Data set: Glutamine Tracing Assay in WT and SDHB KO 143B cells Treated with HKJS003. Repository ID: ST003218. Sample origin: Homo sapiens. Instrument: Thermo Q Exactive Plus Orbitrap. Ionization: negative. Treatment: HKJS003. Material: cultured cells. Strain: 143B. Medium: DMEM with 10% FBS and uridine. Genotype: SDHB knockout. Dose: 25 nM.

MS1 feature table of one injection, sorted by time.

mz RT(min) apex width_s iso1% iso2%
237.089 8.79 2.0e5 4 - -
212.094 8.79 2.0e5 4 - -
120.019 8.79 1.9e5 16 - -
213.089 8.79 1.9e5 24 - -
330.109 8.79 1.8e5 7 - -
168.027 8.79 1.7e5 10 - -
211.073 8.79 1.6e5 11 - -
151.045 8.79 1.5e5 11 - -
320.098 8.79 1.4e5 10 - -
169.051 8.79 1.3e5 10 - -
158.035 8.79 1.1e5 13 - -
240.089 8.79 1.0e5 7 - -
258.100 8.79 9.6e4 4 - -
278.116 8.79 9.1e4 4 - -
244.084 8.79 7.9e4 4 - -
241.181 8.79 7.7e4 4 - -
271.095 8.79 7.6e4 4 - -
331.119 8.79 7.5e4 3 - -
226.109 8.79 6.8e4 4 - -
256.084 8.79 6.7e4 3 - -
254.105 8.79 6.6e4 3 - -
238.073 8.79 6.4e4 4 - -
257.091 8.79 5.9e4 7 - -
353.217 8.79 5.2e4 4 - -
670.263 8.79 5.2e4 6 - -
246.100 8.79 4.9e4 4 - -
329.112 8.81 3.2e5 7 - -
151.075 8.81 1.9e5 8 - -
115.015 8.81 1.9e5 10 - -
117.068 8.81 1.4e5 68 - -
333.119 8.81 1.4e5 5 - -
180.066 8.81 1.0e5 17 - -
169.024 8.81 8.8e4 6 - -
423.030 8.81 5.3e4 10 - -
469.133 8.81 5.0e4 4 - -
332.123 8.82 1.7e5 7 - -
135.067 8.83 1.4e5 18 - -
309.079 8.83 8.4e4 6 - -
253.084 8.83 6.2e4 13 - -
243.027 8.84 5.0e4 6 - -
343.091 8.86 2.6e5 14 - -
246.063 8.86 1.9e5 11 - -
138.030 8.86 1.7e5 10 - -
176.057 8.86 8.4e4 9 - -
301.046 8.86 8.1e4 13 - -
162.030 8.86 6.6e4 7 - -
239.069 8.86 5.4e4 6 - -
335.138 8.86 5.2e4 4 - -
227.068 8.86 4.9e4 6 - -
154.027 8.88 2.9e5 13 - -
243.075 8.88 1.6e5 13 - -
123.992 8.88 1.6e5 10 - -
220.032 8.88 1.5e5 7 - -
138.047 8.88 1.4e5 10 - -
117.020 8.88 1.4e5 7 - -
242.080 8.88 1.3e5 10 - -
196.062 8.88 1.2e5 20 - -
118.013 8.88 1.1e5 14 - -
241.084 8.88 1.1e5 9 6 9
158.071 8.88 9.4e4 16 - -
165.077 8.88 9.0e4 7 - -
185.046 8.88 8.5e4 6 - -
264.101 8.88 7.0e4 8 - -
126.030 8.88 6.4e4 7 - -
245.056 8.88 6.0e4 8 - -
320.107 8.88 5.7e4 9 - -
357.155 8.89 2.6e5 9 10 -
337.094 8.89 5.1e4 10 - -
548.192 8.91 4.3e5 10 19 -
427.126 8.91 3.8e5 9 14 -
89.043 8.91 3.2e5 10 - -
90.039 8.91 2.3e5 13 - -
142.050 8.91 2.0e5 18 - -
226.048 8.91 1.4e5 11 - -
203.093 8.91 1.2e5 7 - -
116.034 8.91 1.2e5 62 - -
239.140 8.91 1.2e5 9 - -
117.009 8.91 1.1e5 11 - -
156.056 8.91 1.1e5 23 - -
167.034 8.91 8.4e4 9 - -
445.092 8.91 7.1e4 10 - -
172.051 8.91 7.0e4 11 - -
315.097 8.91 6.4e4 9 - -
138.979 8.91 6.4e4 6 - -
99.044 8.91 6.2e4 11 - -
343.127 8.91 5.8e4 13 - -
278.047 8.91 5.3e4 14 - -
253.121 8.91 5.0e4 4 - -
365.125 8.91 1.5e5 10 - -
306.052 8.91 1.0e5 10 9 -
594.197 8.91 5.8e4 11 17 -
118.050 8.93 4.3e5 36 - -
91.043 8.93 3.0e5 10 - -
98.973 8.93 2.1e5 11 - -
411.131 8.93 1.5e5 8 8 -
139.044 8.93 9.5e4 9 - -
183.055 8.93 6.1e4 6 - -
449.108 8.93 5.3e4 14 - -
96.965 8.95 1.0e5 7 - -
127.014 8.95 1.0e5 46 - -
